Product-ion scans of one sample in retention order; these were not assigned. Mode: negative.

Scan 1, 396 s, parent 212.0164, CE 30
#mz,Intensity
92.049,28
134.027,6
136.043,20
141.000,27
146.097,48
148.112,100
156.011,19

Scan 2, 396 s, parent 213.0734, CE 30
#mz,Intensity
92.049,12
93.053,20
136.043,16
137.047,11
141.001,13
142.004,17
147.100,48
148.112,9
149.116,100
156.012,9
157.015,15

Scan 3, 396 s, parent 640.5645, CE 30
#mz,Intensity
149.852,100
174.057,79
220.139,96
228.174,87
442.903,89

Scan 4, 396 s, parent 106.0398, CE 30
#mz,Intensity
106.040,100

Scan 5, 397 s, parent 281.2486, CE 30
#mz,Intensity
281.106,1
281.249,100

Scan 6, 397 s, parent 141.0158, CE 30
#mz,Intensity
79.238,56
105.453,50
120.539,48
141.019,100

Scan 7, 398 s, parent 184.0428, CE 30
#mz,Intensity
76.969,6
94.979,1
100.094,1
152.066,1
157.051,1
164.017,1
166.032,13
184.043,100

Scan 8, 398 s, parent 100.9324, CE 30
#mz,Intensity
78.023,1
100.932,100

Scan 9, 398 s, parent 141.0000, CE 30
#mz,Intensity
89.164,100
92.721,88

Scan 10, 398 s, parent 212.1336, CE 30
#mz,Intensity
92.049,27
134.027,6
136.043,22
141.001,28
146.097,43
148.112,100
156.012,19

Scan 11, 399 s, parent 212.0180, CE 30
#mz,Intensity
92.049,28
136.043,21
141.000,28
146.097,44
148.112,100
156.011,18

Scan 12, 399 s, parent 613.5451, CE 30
#mz,Intensity
75.926,65
463.660,75
481.297,100

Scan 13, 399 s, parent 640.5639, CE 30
#mz,Intensity
101.122,40
109.718,34
141.717,35
142.878,28
180.240,29
190.436,33
217.494,34
217.516,100
390.035,41

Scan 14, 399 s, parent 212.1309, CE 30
#mz,Intensity
92.049,29
136.043,23
141.001,32
146.097,46
148.112,100
156.011,21

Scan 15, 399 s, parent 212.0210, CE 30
#mz,Intensity
92.049,30
136.043,23
141.000,30
146.096,45
148.112,100
156.011,20

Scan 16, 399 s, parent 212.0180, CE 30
#mz,Intensity
92.049,28
134.027,6
136.043,21
141.000,31
146.096,44
148.112,100
156.012,22

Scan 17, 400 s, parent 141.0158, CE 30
#mz,Intensity
79.938,45
88.965,43
141.019,100

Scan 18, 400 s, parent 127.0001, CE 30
#mz,Intensity
108.902,100
121.513,78

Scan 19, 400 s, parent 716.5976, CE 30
#mz,Intensity
269.250,15
290.906,13
365.340,14
388.689,14
680.622,100
716.596,85

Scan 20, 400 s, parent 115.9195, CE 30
#mz,Intensity
80.067,12
82.035,14
89.013,100
99.925,17
115.919,97

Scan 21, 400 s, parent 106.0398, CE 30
#mz,Intensity
86.314,3
106.040,100

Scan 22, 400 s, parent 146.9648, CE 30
#mz,Intensity
72.013,99
84.387,93
88.853,81
99.293,93
100.511,100
117.020,85
120.192,100

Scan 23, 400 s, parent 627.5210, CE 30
#mz,Intensity
72.083,24
264.800,26
422.392,31
510.120,29
627.519,100

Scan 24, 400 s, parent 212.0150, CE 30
#mz,Intensity
92.049,29
134.027,5
136.043,24
141.000,34
146.097,44
148.112,100
156.011,23
212.013,8

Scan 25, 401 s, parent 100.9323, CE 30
#mz,Intensity
80.677,1
95.355,1
100.932,100

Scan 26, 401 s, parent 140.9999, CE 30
#mz,Intensity
102.643,100

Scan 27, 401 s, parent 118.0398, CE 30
#mz,Intensity
91.029,77
118.040,100

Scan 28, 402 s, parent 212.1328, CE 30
#mz,Intensity
92.049,27
134.027,6
136.043,21
141.000,27
146.096,45
148.112,100
156.012,20

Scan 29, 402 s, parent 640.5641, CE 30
#mz,Intensity
117.623,46
118.746,46
183.093,45
217.503,100

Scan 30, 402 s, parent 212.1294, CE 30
#mz,Intensity
92.049,30
134.027,5
136.043,25
141.001,31
146.096,48
148.112,100
156.012,23

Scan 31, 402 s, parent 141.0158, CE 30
#mz,Intensity
102.016,59
141.019,100

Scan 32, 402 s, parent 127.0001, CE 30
#mz,Intensity
89.555,100

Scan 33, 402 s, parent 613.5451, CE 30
#mz,Intensity
398.687,23
480.297,25
481.302,100
534.140,24

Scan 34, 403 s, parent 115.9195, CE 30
#mz,Intensity
89.013,69
99.925,16
115.919,100

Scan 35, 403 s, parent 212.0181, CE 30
#mz,Intensity
92.049,26
134.027,5
136.043,23
141.001,28
146.096,44
148.112,100
156.011,19
212.014,6

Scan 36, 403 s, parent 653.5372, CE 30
#mz,Intensity
101.905,90
141.919,100
218.151,82
225.816,92
278.166,88

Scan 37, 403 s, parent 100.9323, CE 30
#mz,Intensity
99.925,74
100.932,100

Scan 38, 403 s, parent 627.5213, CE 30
#mz,Intensity
80.096,41
304.238,74
378.897,42
627.520,100

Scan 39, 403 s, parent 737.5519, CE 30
#mz,Intensity
100.932,31
115.920,100
158.975,43

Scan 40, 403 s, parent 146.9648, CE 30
#mz,Intensity
75.407,95
93.283,100

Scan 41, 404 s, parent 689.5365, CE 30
#mz,Intensity
95.215,67
97.098,82
117.380,71
166.739,77
213.699,77
220.650,100
220.721,86
463.738,95
678.395,86

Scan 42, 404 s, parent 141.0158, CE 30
#mz,Intensity
95.323,90
120.896,100
138.142,93

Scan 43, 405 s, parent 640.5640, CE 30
#mz,Intensity
138.957,53
225.115,59
298.701,60
304.232,71
508.331,100
580.580,78

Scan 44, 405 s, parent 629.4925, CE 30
#mz,Intensity
110.137,89
115.944,100
118.153,88
182.073,82
365.949,84
392.703,96
518.688,90
543.938,86

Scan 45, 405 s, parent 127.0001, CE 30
#mz,Intensity
78.912,77
103.476,100

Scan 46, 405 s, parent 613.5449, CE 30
#mz,Intensity
122.049,20
258.114,23
304.240,26
481.299,100

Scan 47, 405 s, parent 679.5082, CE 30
#mz,Intensity
77.843,53
148.657,47
217.507,84
217.527,100
313.866,52
336.542,54
601.500,69

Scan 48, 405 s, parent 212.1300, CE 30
#mz,Intensity
92.049,29
134.027,5
136.043,24
141.000,30
146.097,45
148.112,100
156.011,22

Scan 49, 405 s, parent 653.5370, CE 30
#mz,Intensity
101.540,57
120.371,74
131.588,57
220.601,100
277.471,65
316.901,59
395.674,62
471.810,63

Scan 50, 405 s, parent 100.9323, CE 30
#mz,Intensity
99.925,70
100.932,100

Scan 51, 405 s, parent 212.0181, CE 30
#mz,Intensity
92.049,29
136.043,19
141.000,28
146.096,47
148.112,100
156.011,19

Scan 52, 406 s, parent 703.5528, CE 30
#mz,Intensity
78.901,55
109.845,54
148.069,75
304.261,100
361.063,76
438.678,64
699.198,55

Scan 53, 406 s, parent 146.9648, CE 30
#mz,Intensity
70.957,95
132.217,93
141.193,100

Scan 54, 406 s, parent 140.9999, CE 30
#mz,Intensity
99.921,95
135.875,100

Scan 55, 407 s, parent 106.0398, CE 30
#mz,Intensity
80.963,3
90.009,2
100.554,3
106.040,100

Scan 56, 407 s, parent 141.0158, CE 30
#mz,Intensity
70.916,72
83.072,88
98.931,74
101.930,77
114.008,100

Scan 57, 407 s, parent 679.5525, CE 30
#mz,Intensity
73.969,60
85.915,58
231.845,58
276.717,61
619.584,100
653.578,58

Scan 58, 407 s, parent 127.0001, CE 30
#mz,Intensity
70.685,97
81.697,100
116.248,88
123.112,93

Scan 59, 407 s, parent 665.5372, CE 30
#mz,Intensity
70.659,39
83.990,37
84.763,33
90.178,32
114.743,40
134.296,41
217.523,100
241.696,35
619.586,58

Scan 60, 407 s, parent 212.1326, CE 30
#mz,Intensity
92.049,29
134.027,7
136.043,23
141.000,32
146.096,46
148.112,100
156.011,21

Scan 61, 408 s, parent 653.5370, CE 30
#mz,Intensity
237.222,5
238.225,5
264.242,4
271.972,3
275.741,3
293.285,12
294.289,5
310.313,11
311.315,4
312.297,4
336.327,34
337.330,39
545.549,10
561.542,4
563.562,10
593.571,100
602.285,3

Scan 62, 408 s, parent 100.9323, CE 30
#mz,Intensity
76.422,1
100.932,100

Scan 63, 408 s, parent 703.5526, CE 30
#mz,Intensity
189.993,85
283.262,100
304.262,100
384.381,95

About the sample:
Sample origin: Homo sapiens
Acquired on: Thermo Q Exactive HF hybrid Orbitrap
Sample: method: reversed phase C18, negative mode; genotype: HADHA mutant; treatment: fatty acid supplementation; material: iPSC-derived cardiomyocytes; time: 6 days; mass range: lowmz
Study: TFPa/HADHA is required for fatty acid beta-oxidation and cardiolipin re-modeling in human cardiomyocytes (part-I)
